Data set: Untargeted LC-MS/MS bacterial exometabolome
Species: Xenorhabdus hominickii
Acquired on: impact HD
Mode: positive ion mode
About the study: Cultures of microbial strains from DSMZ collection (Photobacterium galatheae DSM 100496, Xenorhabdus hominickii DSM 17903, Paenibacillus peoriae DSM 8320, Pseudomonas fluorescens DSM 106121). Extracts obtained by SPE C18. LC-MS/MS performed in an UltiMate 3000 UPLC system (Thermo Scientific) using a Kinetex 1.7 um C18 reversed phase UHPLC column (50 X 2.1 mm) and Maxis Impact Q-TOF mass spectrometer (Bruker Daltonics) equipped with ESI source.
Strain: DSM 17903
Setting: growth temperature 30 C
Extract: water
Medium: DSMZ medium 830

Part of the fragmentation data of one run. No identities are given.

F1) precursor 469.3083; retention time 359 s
1. 469.310 Th / 100.0
2. 184.860 Th / 12.8
3. 104.947 Th / 5.1
4. 82.895 Th / 3.9
5. 467.285 Th / 3.8
6. 109.058 Th / 3.7

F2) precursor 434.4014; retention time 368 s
1. 434.403 Th / 100.0
2. 104.948 Th / 23.9
3. 186.965 Th / 10.5
4. 99.048 Th / 7.1
5. 336.312 Th / 6.6
6. 184.861 Th / 2.4
7. 128.914 Th / 1.9
8. 120.946 Th / 1.9
9. 132.948 Th / 1.5
10. 107.922 Th / 1.3

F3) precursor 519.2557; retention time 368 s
1. 519.257 Th / 100.0
2. 104.949 Th / 11.4
3. 186.964 Th / 7.2
4. 123.078 Th / 6.2
5. 184.855 Th / 4.5
6. 517.388 Th / 4.3
7. 228.958 Th / 4.1
8. 128.913 Th / 3.9
9. 268.979 Th / 3.9
10. 517.468 Th / 3.8

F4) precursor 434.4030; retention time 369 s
1. 434.403 Th / 100.0
2. 104.949 Th / 17.3
3. 186.965 Th / 11.0
4. 336.312 Th / 6.9
5. 99.046 Th / 6.2
6. 337.311 Th / 3.3
7. 184.857 Th / 2.7
8. 120.946 Th / 2.0
9. 431.338 Th / 1.6
10. 153.101 Th / 1.4

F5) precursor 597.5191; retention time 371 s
1. 115.046 Th / 100.0
2. 519.260 Th / 64.0
3. 323.254 Th / 33.7
4. 341.265 Th / 28.7
5. 184.860 Th / 21.0
6. 209.165 Th / 19.8
7. 324.241 Th / 15.5
8. 359.276 Th / 15.0
9. 597.519 Th / 13.2
10. 305.242 Th / 13.1

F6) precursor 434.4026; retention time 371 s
1. 434.402 Th / 100.0
2. 104.948 Th / 15.2
3. 186.965 Th / 10.2
4. 336.311 Th / 7.8
5. 268.975 Th / 4.7
6. 184.860 Th / 3.2
7. 99.048 Th / 2.6
8. 337.315 Th / 2.5
9. 170.130 Th / 2.0
10. 375.313 Th / 1.7

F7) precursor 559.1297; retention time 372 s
1. 559.130 Th / 100.0
2. 301.195 Th / 46.8
3. 228.958 Th / 35.1
4. 184.860 Th / 22.8
5. 223.039 Th / 21.3
6. 357.057 Th / 20.2
7. 224.038 Th / 15.2
8. 225.019 Th / 14.5
9. 301.035 Th / 14.1
10. 72.995 Th / 13.6

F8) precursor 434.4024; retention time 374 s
1. 434.403 Th / 100.0
2. 104.949 Th / 20.3
3. 186.966 Th / 11.8
4. 336.309 Th / 9.4
5. 99.048 Th / 6.9
6. 184.858 Th / 3.9
7. 170.131 Th / 2.4
8. 268.978 Th / 2.0
9. 337.315 Th / 1.9
10. 431.339 Th / 1.6

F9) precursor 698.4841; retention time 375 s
1. 698.485 Th / 100.0
2. 522.446 Th / 37.5
3. 523.451 Th / 14.5
4. 228.961 Th / 4.7
5. 184.856 Th / 2.9
6. 506.457 Th / 2.7
7. 186.966 Th / 2.3
8. 524.457 Th / 1.9
9. 163.975 Th / 1.8
10. 128.913 Th / 1.7

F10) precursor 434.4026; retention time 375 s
1. 434.402 Th / 100.0
2. 104.949 Th / 16.0
3. 186.966 Th / 14.6
4. 336.311 Th / 4.8
5. 126.088 Th / 3.4
6. 128.913 Th / 3.4
7. 184.856 Th / 3.1
8. 99.047 Th / 3.0
9. 189.020 Th / 2.1
10. 191.081 Th / 2.1

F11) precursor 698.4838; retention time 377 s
1. 698.483 Th / 100.0
2. 522.445 Th / 36.2
3. 523.451 Th / 16.9
4. 564.450 Th / 2.7
5. 524.454 Th / 2.2
6. 508.469 Th / 2.1
7. 509.474 Th / 1.9
8. 184.856 Th / 1.7
9. 337.088 Th / 1.3
10. 446.702 Th / 1.3

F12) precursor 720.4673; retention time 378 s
1. 577.517 Th / 100.0
2. 578.526 Th / 42.9
3. 720.470 Th / 32.1
4. 576.504 Th / 24.0
5. 548.461 Th / 13.7
6. 579.521 Th / 11.1
7. 184.863 Th / 10.6
8. 575.509 Th / 9.9
9. 717.450 Th / 8.7
10. 228.956 Th / 7.6
